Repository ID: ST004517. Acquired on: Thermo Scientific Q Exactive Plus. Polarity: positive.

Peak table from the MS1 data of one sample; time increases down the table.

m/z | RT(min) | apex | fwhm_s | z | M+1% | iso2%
510.4772 | 11.18 | 6.1e5 | 3 | - | - | -
622.3858 | 11.18 | 5.6e5 | 2 | - | - | -
625.7916 | 11.18 | 5.6e5 | 4 | - | - | -
612.7731 | 11.18 | 5.4e5 | 3 | - | - | -
618.9805 | 11.18 | 5.2e5 | 3 | - | - | -
513.3148 | 11.18 | 5.1e5 | 3 | - | - | -
534.8412 | 11.19 | 2.0e6 | 3 | 3 | 56 | -
498.9622 | 11.19 | 2.0e6 | 4 | 3 | 74 | -
638.2027 | 11.19 | 1.9e6 | 3 | - | - | -
638.4033 | 11.19 | 1.8e6 | 3 | - | - | -
551.9880 | 11.19 | 1.4e6 | 4 | 3 | 99 | -
546.3125 | 11.19 | 1.2e6 | 3 | 3 | 104 | -
534.6738 | 11.19 | 1.2e6 | 3 | 3 | 134 | -
540.6372 | 11.19 | 1.2e6 | 3 | 3 | 82 | -
638.0019 | 11.19 | 1.1e6 | 3 | - | - | -
634.7975 | 11.19 | 9.0e5 | 3 | - | - | -
623.3882 | 11.19 | 8.8e5 | 4 | - | - | -
487.6113 | 11.19 | 8.2e5 | 4 | 3 | 71 | -
624.5816 | 11.19 | 7.7e5 | 3 | - | - | -
621.3761 | 11.19 | 7.4e5 | 3 | - | - | -
827.4785 | 11.19 | 7.2e5 | 4 | 2 | 73 | -
631.3922 | 11.19 | 6.7e5 | 3 | - | - | -
634.9979 | 11.19 | 6.5e5 | 3 | - | - | -
624.7818 | 11.19 | 6.2e5 | 3 | - | - | -
623.1877 | 11.19 | 5.8e5 | 4 | - | - | -
517.9819 | 11.19 | 5.7e5 | 3 | - | - | -
634.5965 | 11.19 | 5.7e5 | 3 | - | - | -
542.1791 | 11.21 | 2.1e6 | 3 | 3 | 63 | -
647.0081 | 11.21 | 1.5e6 | 3 | - | - | -
647.2089 | 11.21 | 1.3e6 | 3 | - | - | -
542.0118 | 11.21 | 1.1e6 | 2 | 3 | 143 | -
646.8073 | 11.21 | 1.0e6 | 3 | - | - | -
633.3865 | 11.21 | 8.9e5 | 2 | - | - | -
623.5894 | 11.21 | 8.7e5 | 3 | - | - | -
629.9808 | 11.21 | 7.8e5 | 2 | - | - | -
527.9900 | 11.21 | 7.3e5 | 2 | - | - | -
643.6028 | 11.21 | 7.2e5 | 2 | - | - | -
530.8281 | 11.21 | 7.1e5 | 2 | - | - | -
636.7921 | 11.21 | 7.0e5 | 3 | - | - | -
532.9729 | 11.21 | 6.8e5 | 5 | - | - | -
643.8035 | 11.21 | 6.8e5 | 2 | - | - | -
536.5036 | 11.21 | 6.3e5 | 2 | - | - | -
539.3417 | 11.21 | 6.3e5 | 3 | - | - | -
631.9933 | 11.21 | 5.8e5 | 4 | - | - | -
636.5912 | 11.21 | 5.1e5 | 2 | - | - | -
513.6378 | 11.22 | 2.3e6 | 3 | 3 | 76 | -
549.5168 | 11.22 | 2.0e6 | 3 | 3 | 50 | -
560.9884 | 11.22 | 1.5e6 | 3 | 3 | 90 | -
549.3495 | 11.22 | 1.4e6 | 3 | 3 | 131 | -
566.6639 | 11.22 | 1.3e6 | 4 | 3 | 89 | -
555.3121 | 11.22 | 1.3e6 | 3 | 3 | 85 | -
655.8134 | 11.22 | 1.1e6 | 3 | - | - | -
453.2303 | 11.22 | 1.1e6 | 3 | - | - | -
507.9624 | 11.22 | 9.6e5 | 3 | 3 | 59 | -
502.2870 | 11.22 | 9.0e5 | 4 | 3 | 70 | -
632.1938 | 11.22 | 8.9e5 | 4 | - | - | -
535.4951 | 11.22 | 8.2e5 | 2 | - | - | -
532.6581 | 11.22 | 8.2e5 | 5 | - | - | -
532.4903 | 11.22 | 7.6e5 | 2 | - | - | -
652.4085 | 11.22 | 7.4e5 | 2 | - | - | -
655.6124 | 11.22 | 6.8e5 | 2 | - | - | -
535.3273 | 11.22 | 6.7e5 | 2 | - | - | -
538.1654 | 11.22 | 6.6e5 | 3 | - | - | -
546.6795 | 11.22 | 6.5e5 | 2 | - | - | -
632.3948 | 11.22 | 5.9e5 | 3 | - | - | -
849.4920 | 11.22 | 5.8e5 | 3 | 2 | 72 | -
496.6113 | 11.22 | 5.8e5 | 4 | - | - | -
642.1921 | 11.22 | 5.7e5 | 2 | - | - | -
488.9468 | 11.22 | 5.7e5 | 5 | 3 | 63 | -
649.0028 | 11.22 | 5.7e5 | 2 | 1 | 61 | -
638.7855 | 11.22 | 5.4e5 | 2 | - | - | -
638.3378 | 11.23 | 2.0e6 | 4 | 1 | 35 | -
556.8548 | 11.23 | 1.9e6 | 2 | 3 | 60 | -
556.6875 | 11.23 | 1.2e6 | 2 | 3 | 163 | -
664.6187 | 11.23 | 9.5e5 | 2 | - | - | -
554.1845 | 11.23 | 7.0e5 | 2 | - | - | -
640.9990 | 11.23 | 6.9e5 | 4 | - | - | -
554.0171 | 11.23 | 6.5e5 | 3 | - | - | -
548.3408 | 11.23 | 6.4e5 | 2 | - | - | -
641.2003 | 11.23 | 5.4e5 | 3 | - | - | -
640.7981 | 11.23 | 5.2e5 | 4 | - | - | -
661.4143 | 11.23 | 5.0e5 | 2 | - | - | -
587.0146 | 11.25 | 4.3e6 | 3 | 3 | 84 | -
442.3372 | 11.25 | 3.0e6 | 10 | 1 | 24 | -
528.3129 | 11.25 | 2.2e6 | 4 | 3 | 78 | -
564.1925 | 11.25 | 2.1e6 | 3 | - | - | -
564.3596 | 11.25 | 1.9e6 | 3 | - | - | -
469.3521 | 11.25 | 1.6e6 | 3 | - | - | -
581.3391 | 11.25 | 1.5e6 | 3 | 3 | 83 | -
591.3175 | 11.25 | 1.4e6 | 8 | 1 | 41 | -
575.6638 | 11.25 | 1.2e6 | 4 | 3 | 91 | -
569.9882 | 11.25 | 1.2e6 | 4 | 3 | 71 | -
564.0251 | 11.25 | 1.1e6 | 3 | 2 | 90 | -
522.6376 | 11.25 | 8.3e5 | 5 | 3 | 72 | -
516.9621 | 11.25 | 8.1e5 | 5 | 3 | 95 | -
511.2853 | 11.25 | 6.8e5 | 4 | 3 | 77 | -
673.6245 | 11.25 | 6.4e5 | 3 | - | - | -
558.5169 | 11.25 | 6.2e5 | 2 | 2 | 53 | -
561.5219 | 11.25 | 6.1e5 | 3 | - | - | -
673.4238 | 11.25 | 6.1e5 | 3 | - | - | -
